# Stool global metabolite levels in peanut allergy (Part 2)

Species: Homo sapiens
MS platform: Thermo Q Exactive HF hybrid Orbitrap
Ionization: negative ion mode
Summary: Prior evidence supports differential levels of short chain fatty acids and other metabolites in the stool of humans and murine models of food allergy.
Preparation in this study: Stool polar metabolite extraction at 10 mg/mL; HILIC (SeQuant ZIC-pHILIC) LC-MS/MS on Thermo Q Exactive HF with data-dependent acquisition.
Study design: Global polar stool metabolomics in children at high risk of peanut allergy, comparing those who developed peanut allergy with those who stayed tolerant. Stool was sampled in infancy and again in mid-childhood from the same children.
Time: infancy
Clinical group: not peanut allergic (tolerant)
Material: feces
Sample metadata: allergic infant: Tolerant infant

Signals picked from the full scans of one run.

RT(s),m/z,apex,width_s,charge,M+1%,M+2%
381,233.1542,6.0e4,13,-,-,-
381,539.1270,4.8e4,10,-,-,-
383,215.1034,2.8e5,31,-,-,-
383,143.1062,9.8e4,7,-,-,-
383,167.0015,8.2e4,20,-,-,-
383,203.0379,7.6e4,20,-,-,-
383,163.0602,7.1e4,14,-,-,-
383,270.1092,6.3e4,22,-,-,-
383,76.9687,5.4e4,9,-,-,-
383,594.2682,4.6e4,10,-,-,-
384,110.9571,1.5e5,13,-,-,-
384,129.0186,1.5e5,19,-,-,-
384,191.0599,7.4e4,13,-,-,-
384,124.0057,6.7e4,7,-,-,-
384,200.0564,5.4e4,14,-,-,-
384,239.0285,5.3e4,8,-,-,-
386,157.1227,1.3e5,51,-,-,-
386,244.1299,1.2e5,27,-,-,-
386,269.0599,1.1e5,22,-,-,-
386,231.0982,1.0e5,25,-,-,-
386,243.0806,7.2e4,13,-,-,-
386,135.0303,5.9e4,9,-,-,-
386,119.0161,5.2e4,9,-,-,-
386,329.1832,5.2e4,10,-,-,-
386,199.0759,4.7e4,20,-,-,-
387,230.5901,1.9e5,23,-,-,-
387,218.1610,1.1e5,28,-,-,-
387,171.1380,7.7e4,17,-,-,-
387,251.1029,6.3e4,12,-,-,-
387,380.1563,6.2e4,12,-,-,-
389,250.1043,1.9e5,28,2,36,-
389,315.1449,1.8e5,20,-,-,-
389,205.0712,1.7e5,29,-,-,-
389,174.1177,1.4e5,13,-,-,-
389,143.1070,1.4e5,30,-,-,-
389,129.0178,9.3e4,15,-,-,-
389,243.0984,8.6e4,20,-,-,-
389,208.0610,7.1e4,13,-,-,-
389,197.0418,6.5e4,9,-,-,-
389,229.0988,6.2e4,22,-,-,-
390,188.0557,2.8e5,22,-,-,-
390,210.1256,1.9e5,36,-,-,-
390,147.0974,1.5e5,9,-,-,-
390,116.0709,1.3e5,12,-,-,-
390,349.1615,1.3e5,13,-,-,-
390,233.0662,1.1e5,10,-,-,-
390,131.0529,8.1e4,15,-,-,-
390,122.0239,8.1e4,6,-,-,-
390,336.1303,7.0e4,12,-,-,-
390,156.0662,6.2e4,12,-,-,-
390,290.5985,5.3e4,5,-,-,-
390,79.9557,5.1e4,10,-,-,-
392,283.1185,2.0e5,22,1,7,-
392,301.0724,1.3e5,15,-,-,-
392,400.1609,1.0e5,13,-,-,-
392,146.0815,5.7e4,13,-,-,-
393,237.0726,1.7e5,21,-,-,-
393,121.0286,1.5e5,21,-,-,-
393,131.0707,1.3e5,24,-,-,-
393,174.0361,1.2e5,18,-,-,-
393,88.0474,1.1e5,31,-,-,-
393,135.0305,9.9e4,10,-,-,-
393,210.0878,9.3e4,22,-,-,-
393,251.1119,7.7e4,46,-,-,-
393,135.0500,6.2e4,12,-,-,-
393,167.0153,6.1e4,16,-,-,-
393,207.0870,5.5e4,22,-,-,-
393,169.0974,4.4e4,7,-,-,-
393,128.0709,4.0e4,15,-,-,-
395,134.0532,2.7e5,7,-,-,-
395,174.0343,1.4e5,12,-,-,-
395,133.0215,1.2e5,9,-,-,-
395,356.1347,1.1e5,12,-,-,-
395,84.9501,1.0e5,10,-,-,-
395,115.0756,9.7e4,25,-,-,-
395,141.0550,6.7e4,9,-,-,-
395,421.2596,6.6e4,36,-,-,-
395,482.1700,6.5e4,9,-,-,-
395,156.0409,6.4e4,18,-,-,-
395,330.1365,6.2e4,6,-,-,-
395,337.1101,6.0e4,12,-,-,-
395,190.0173,5.7e4,15,-,-,-
395,303.1258,5.6e4,12,-,-,-
395,77.9414,4.5e4,31,-,-,-
395,117.0183,4.1e4,28,-,-,-
395,364.1214,4.0e4,9,-,-,-
395,86.3627,3.9e4,19,-,-,-
396,113.0348,2.9e5,55,-,-,-
396,165.9780,2.6e5,9,-,-,-
396,431.2218,2.1e5,19,1,22,-
396,93.0333,1.9e5,22,-,-,-
396,121.0288,1.7e5,20,-,-,-
396,157.1228,1.6e5,26,-,-,-
396,175.0243,1.5e5,6,-,-,-
396,289.1102,8.8e4,16,-,-,-
396,93.0004,6.3e4,25,-,-,-
396,370.0575,6.1e4,9,-,-,-
396,235.1702,5.3e4,9,-,-,-
396,136.0809,5.0e4,9,-,-,-
396,100.0030,4.6e4,12,-,-,-
396,258.0387,4.5e4,10,-,-,-
396,333.0434,4.5e4,7,-,-,-
396,216.0510,4.3e4,12,-,-,-
396,250.0002,4.2e4,18,-,-,-
396,80.9639,4.1e4,16,-,-,-
398,147.0335,1.4e5,13,-,-,-
398,95.9790,8.2e4,16,-,-,-
398,80.0106,7.8e4,31,-,-,-
398,240.0876,7.7e4,18,-,-,-
398,79.9557,7.4e4,10,-,-,-
398,205.0719,7.4e4,13,-,-,-
398,96.9686,7.0e4,10,-,-,-
398,144.0297,6.8e4,25,-,-,-
398,161.0816,6.6e4,16,-,-,-
398,209.0563,5.7e4,13,-,-,-
398,171.0517,5.6e4,14,-,-,-
398,129.0913,4.7e4,19,-,-,-
398,99.0442,4.6e4,7,-,-,-
398,190.0712,4.5e4,7,-,-,-
398,163.0066,4.4e4,9,-,-,-
398,134.0366,4.2e4,11,-,-,-
399,135.0444,2.9e5,19,1,6,-
399,88.0391,2.2e5,25,-,-,-
399,203.0320,1.7e5,19,-,-,-
399,145.0500,1.5e5,38,-,-,-
399,187.9993,1.4e5,18,-,-,-
399,167.0168,1.1e5,15,-,-,-
399,223.0643,6.9e4,18,-,-,-
399,363.1082,6.3e4,15,-,-,-
399,130.0767,5.7e4,18,-,-,-
399,210.6274,5.3e4,6,-,-,-
399,129.0550,5.0e4,10,-,-,-
399,170.0644,4.7e4,9,-,-,-
399,340.1034,4.7e4,7,-,-,-
399,269.1141,4.6e4,8,-,-,-
399,322.0976,4.4e4,15,-,-,-
399,76.9688,4.3e4,10,-,-,-
399,299.1500,4.2e4,22,-,-,-
399,125.8988,4.2e4,15,-,-,-
399,385.0905,3.9e4,10,-,-,-
399,290.0703,3.6e4,12,-,-,-
401,175.0243,2.1e5,33,-,-,-
401,238.0718,2.1e5,27,1,16,-
401,163.0397,1.4e5,15,-,-,-
401,355.0248,8.1e4,16,-,-,-
401,93.0000,7.9e4,21,-,-,-
401,180.0330,7.0e4,43,-,-,-
401,181.6296,7.0e4,10,-,-,-
401,180.4733,6.7e4,18,-,-,-
401,115.0392,6.2e4,15,-,-,-
401,240.1350,5.7e4,18,-,-,-
401,165.0549,5.4e4,8,-,-,-
402,191.0192,2.7e5,18,1,4,-
402,130.0867,1.2e5,32,-,-,-
402,159.0293,1.1e5,38,-,-,-
402,323.0941,9.4e4,19,-,-,-
402,354.0976,6.1e4,9,-,-,-
402,374.0762,5.7e4,19,-,-,-
402,123.9012,4.9e4,13,-,-,-
402,103.9978,4.4e4,29,-,-,-
402,102.0551,4.2e4,12,-,-,-
404,233.1655,1.7e5,109,-,-,-
404,88.0394,1.7e5,12,-,-,-
404,201.0875,1.2e5,23,-,-,-
404,522.1662,1.0e5,35,1,38,-
404,142.0504,8.0e4,39,-,-,-
404,95.9792,7.1e4,26,-,-,-
404,383.1131,6.2e4,15,-,-,-
404,115.0393,5.1e4,6,-,-,-
404,171.0521,4.7e4,15,-,-,-
404,119.0164,4.5e4,7,-,-,-
405,196.0280,1.7e5,17,-,-,-
405,220.0611,1.3e5,22,-,-,-
405,96.9688,5.6e4,31,-,-,-
405,110.0349,5.6e4,15,-,-,-
405,147.0339,4.6e4,9,-,-,-
405,213.0875,4.6e4,23,-,-,-
405,114.0551,3.6e4,9,-,-,-
406,410.0876,1.4e5,16,-,-,-
406,260.5795,1.1e5,32,-,-,-
406,213.0513,7.0e4,17,-,-,-
406,122.0240,6.5e4,23,-,-,-
406,416.1568,6.2e4,14,-,-,-
406,273.1450,4.9e4,9,-,-,-
406,401.1229,4.6e4,12,-,-,-
406,123.9014,4.3e4,18,-,-,-
408,292.1401,1.9e5,23,-,-,-
408,74.9896,6.0e4,23,-,-,-
408,425.1201,5.9e4,13,-,-,-
408,129.0185,5.8e4,8,-,-,-
408,101.0234,5.6e4,20,-,-,-
409,110.0352,7.4e4,10,-,-,-
409,224.0675,3.6e4,21,-,-,-
411,103.0584,2.2e5,15,-,-,-
411,115.0757,1.1e5,16,-,-,-
411,141.0662,5.3e4,8,-,-,-
411,456.1718,4.4e4,19,-,-,-
411,145.0694,3.9e4,9,-,-,-
413,243.0622,1.3e5,23,-,-,-
413,131.0707,8.5e4,19,-,-,-
